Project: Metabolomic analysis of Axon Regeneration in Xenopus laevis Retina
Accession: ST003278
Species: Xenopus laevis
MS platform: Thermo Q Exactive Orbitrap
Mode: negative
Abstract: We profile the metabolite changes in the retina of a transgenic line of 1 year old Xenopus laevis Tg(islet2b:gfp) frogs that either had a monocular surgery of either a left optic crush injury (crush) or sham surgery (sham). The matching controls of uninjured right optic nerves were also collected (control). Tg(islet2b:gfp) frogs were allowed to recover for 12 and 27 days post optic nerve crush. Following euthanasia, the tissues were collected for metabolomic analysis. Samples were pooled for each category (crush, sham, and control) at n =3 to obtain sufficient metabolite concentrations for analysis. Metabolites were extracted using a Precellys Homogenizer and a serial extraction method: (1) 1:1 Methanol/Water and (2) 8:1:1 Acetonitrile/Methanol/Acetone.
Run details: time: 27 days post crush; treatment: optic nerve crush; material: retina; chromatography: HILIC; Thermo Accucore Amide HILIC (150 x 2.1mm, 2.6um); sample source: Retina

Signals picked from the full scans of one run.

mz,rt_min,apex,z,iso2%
262.9763,13.43,9.4e3,-,-
330.9639,13.43,9.0e3,-,-
189.9310,13.43,6.3e3,-,-
135.9699,13.43,5.9e3,-,-
196.9465,13.43,4.9e3,-,-
218.9595,13.43,3.9e3,-,-
398.9514,13.43,3.6e3,-,-
384.9357,13.43,3.4e3,-,-
223.7983,13.43,3.3e3,-,-
171.8703,13.43,3.3e3,-,-
332.9222,13.43,3.2e3,-,-
203.9468,13.43,3.0e3,-,-
157.8622,13.43,2.8e3,-,-
306.9195,13.43,2.7e3,-,-
281.8639,13.43,2.2e3,-,-
412.9670,13.43,2.2e3,-,-
110.8979,13.43,2.1e3,-,-
346.9379,13.43,2.1e3,-,-
220.7974,13.43,2.0e3,-,-
311.1689,13.43,1.9e3,-,-
87.7137,13.43,1.9e3,-,-
87.7166,13.43,1.9e3,-,-
192.9283,13.43,1.7e3,-,-
185.8651,13.43,1.7e3,-,-
228.9028,13.43,1.6e3,-,-
186.9176,13.43,1.5e3,-,-
235.0835,13.45,3.5e4,1,-
248.9605,13.45,2.5e4,-,-
166.8324,13.45,2.4e4,-,-
223.8492,13.45,1.6e4,-,-
123.9010,13.45,1.5e4,-,-
119.0339,13.45,1.5e4,-,-
180.8990,13.45,1.4e4,-,-
159.8443,13.45,1.3e4,-,-
172.8672,13.45,1.2e4,-,-
204.9437,13.45,1.1e4,-,-
155.8733,13.45,9.3e3,-,-
129.9748,13.45,8.3e3,-,-
418.6056,13.45,8.1e3,-,-
140.9118,13.45,8.0e3,-,-
